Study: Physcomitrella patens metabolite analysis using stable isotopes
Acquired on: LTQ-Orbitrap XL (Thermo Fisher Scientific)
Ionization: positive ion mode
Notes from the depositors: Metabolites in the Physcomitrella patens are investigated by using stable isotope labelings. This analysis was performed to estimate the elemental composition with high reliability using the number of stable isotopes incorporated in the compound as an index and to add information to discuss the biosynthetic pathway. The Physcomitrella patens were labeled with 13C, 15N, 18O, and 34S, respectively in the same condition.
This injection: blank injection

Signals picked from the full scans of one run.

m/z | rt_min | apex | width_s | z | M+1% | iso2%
314.269 | 36.29 | 3.6e3 | 351 | - | - | -
415.017 | 36.29 | 3.5e3 | 316 | - | - | -
504.280 | 36.29 | 3.3e3 | 88 | - | - | -
321.166 | 36.29 | 3.3e3 | 45 | - | - | -
436.166 | 36.33 | 4.0e3 | 404 | - | - | -
510.168 | 36.33 | 3.8e3 | 174 | - | - | -
193.143 | 36.33 | 3.1e3 | 12 | - | - | -
418.298 | 36.37 | 1.3e4 | 220 | - | - | -
506.296 | 36.37 | 4.6e3 | 124 | - | - | -
154.119 | 36.37 | 3.7e3 | 41 | - | - | -
486.306 | 36.37 | 3.4e3 | 77 | - | - | -
540.338 | 36.37 | 3.3e3 | 100 | - | - | -
195.092 | 36.37 | 3.2e3 | 53 | - | - | -
585.203 | 36.41 | 5.8e3 | 133 | - | - | -
508.312 | 36.41 | 4.4e3 | 105 | - | - | -
815.214 | 36.41 | 3.5e3 | 70 | - | - | -
574.359 | 36.41 | 3.3e3 | 33 | - | - | -
279.093 | 36.46 | 5.7e3 | 10 | - | - | -
538.322 | 36.46 | 4.4e3 | 126 | - | - | -
449.294 | 36.46 | 3.9e3 | 129 | - | - | -
110.008 | 36.46 | 3.8e3 | 77 | - | - | -
436.291 | 36.46 | 3.4e3 | 46 | - | - | -
402.303 | 36.50 | 4.4e3 | 117 | - | - | -
342.228 | 36.50 | 3.7e3 | 15 | - | - | -
279.207 | 36.54 | 1.6e4 | 10 | - | - | -
324.265 | 36.54 | 9.6e3 | 10 | - | - | -
272.186 | 36.54 | 6.9e3 | 15 | - | - | -
300.253 | 36.54 | 5.7e3 | 18 | - | - | -
406.335 | 36.58 | 6.8e3 | 122 | - | - | -
548.343 | 36.58 | 4.8e3 | 255 | - | - | -
578.585 | 36.58 | 4.7e3 | 25 | - | - | -
358.249 | 36.58 | 3.8e3 | 139 | - | - | -
378.285 | 36.58 | 3.1e3 | 13 | - | - | -
198.065 | 36.67 | 5.4e3 | 53 | - | - | -
198.185 | 36.67 | 5.3e3 | 10 | - | - | -
1126.977 | 36.67 | 4.1e3 | 73 | - | - | -
659.223 | 36.67 | 3.3e3 | 81 | - | - | -
404.301 | 36.67 | 3.2e3 | 25 | - | - | -
404.319 | 36.71 | 1.1e4 | 218 | - | - | -
576.338 | 36.71 | 4.0e3 | 92 | - | - | -
355.070 | 36.71 | 3.5e3 | 161 | - | - | -
578.674 | 36.71 | 3.2e3 | 25 | - | - | -
281.051 | 36.75 | 1.5e4 | 60 | - | - | -
300.290 | 36.75 | 5.2e3 | 10 | - | - | -
1125.974 | 36.80 | 4.7e3 | 93 | - | - | -
360.274 | 36.84 | 5.3e3 | 316 | - | - | -
458.311 | 36.84 | 3.9e3 | 126 | - | - | -
517.388 | 36.88 | 1.6e4 | 25 | - | - | -
509.195 | 36.88 | 5.9e3 | 30 | - | - | -
580.369 | 36.88 | 3.7e3 | 249 | - | - | -
480.418 | 36.88 | 3.6e3 | 77 | - | - | -
524.343 | 36.88 | 3.5e3 | 107 | - | - | -
428.301 | 36.88 | 3.5e3 | 41 | - | - | -
249.160 | 36.92 | 1.1e4 | 12 | - | - | -
294.218 | 36.92 | 7.5e3 | 12 | - | - | -
195.084 | 36.92 | 4.8e3 | 68 | - | - | -
304.248 | 36.92 | 3.5e3 | 17 | - | - | -
325.256 | 36.92 | 3.4e3 | 24 | - | - | -
593.158 | 36.92 | 3.2e3 | 70 | - | - | -
299.061 | 36.96 | 6.3e3 | 326 | - | - | -
205.107 | 37.00 | 8.9e3 | 181 | - | - | -
223.067 | 37.00 | 5.8e3 | 16 | - | - | -
195.091 | 37.00 | 5.4e3 | 69 | - | - | -
432.261 | 37.03 | 1.7e4 | 20 | 1 | 26 | -
486.097 | 37.03 | 1.5e4 | 10 | - | - | -
432.258 | 37.03 | 1.5e4 | 11 | 1 | 29 | -
262.080 | 37.03 | 1.4e4 | 10 | - | - | -
432.274 | 37.03 | 1.2e4 | 10 | - | - | -
371.327 | 37.03 | 1.1e4 | 8 | - | - | -
432.205 | 37.03 | 8.8e3 | 10 | - | - | -
425.136 | 37.03 | 8.7e3 | 10 | - | - | -
581.261 | 37.03 | 7.7e3 | 10 | - | - | -
578.825 | 37.03 | 7.6e3 | 8 | - | - | -
457.233 | 37.03 | 7.6e3 | 8 | - | - | -
432.183 | 37.03 | 7.0e3 | 13 | - | - | -
446.254 | 37.03 | 6.6e3 | 13 | - | - | -
188.640 | 37.03 | 6.1e3 | 30 | - | - | -
188.613 | 37.03 | 5.5e3 | 30 | - | - | -
188.643 | 37.03 | 5.2e3 | 35 | - | - | -
188.647 | 37.03 | 4.8e3 | 32 | - | - | -
532.077 | 37.03 | 4.5e3 | 8 | - | - | -
188.607 | 37.03 | 4.3e3 | 47 | - | - | -
108.059 | 37.07 | 1.6e4 | 15 | - | - | -
504.095 | 37.07 | 1.1e4 | 10 | - | - | -
770.519 | 37.07 | 1.0e4 | 13 | 1 | 57 | -
433.251 | 37.07 | 9.5e3 | 15 | - | - | -
445.233 | 37.07 | 7.8e3 | 13 | - | - | -
147.065 | 37.07 | 7.8e3 | 10 | - | - | -
188.622 | 37.07 | 7.1e3 | 30 | - | - | -
188.619 | 37.07 | 6.7e3 | 30 | - | - | -
458.235 | 37.07 | 6.6e3 | 10 | - | - | -
188.626 | 37.07 | 6.5e3 | 30 | - | - | -
480.238 | 37.07 | 6.5e3 | 15 | - | - | -
233.581 | 37.07 | 6.4e3 | 8 | - | - | -
188.637 | 37.07 | 6.3e3 | 35 | - | - | -
530.079 | 37.07 | 5.9e3 | 8 | - | - | -
188.629 | 37.07 | 5.9e3 | 32 | - | - | -
129.055 | 37.07 | 5.7e3 | 10 | - | - | -
188.610 | 37.07 | 5.6e3 | 27 | - | - | -
108.310 | 37.07 | 4.2e3 | 10 | - | - | -
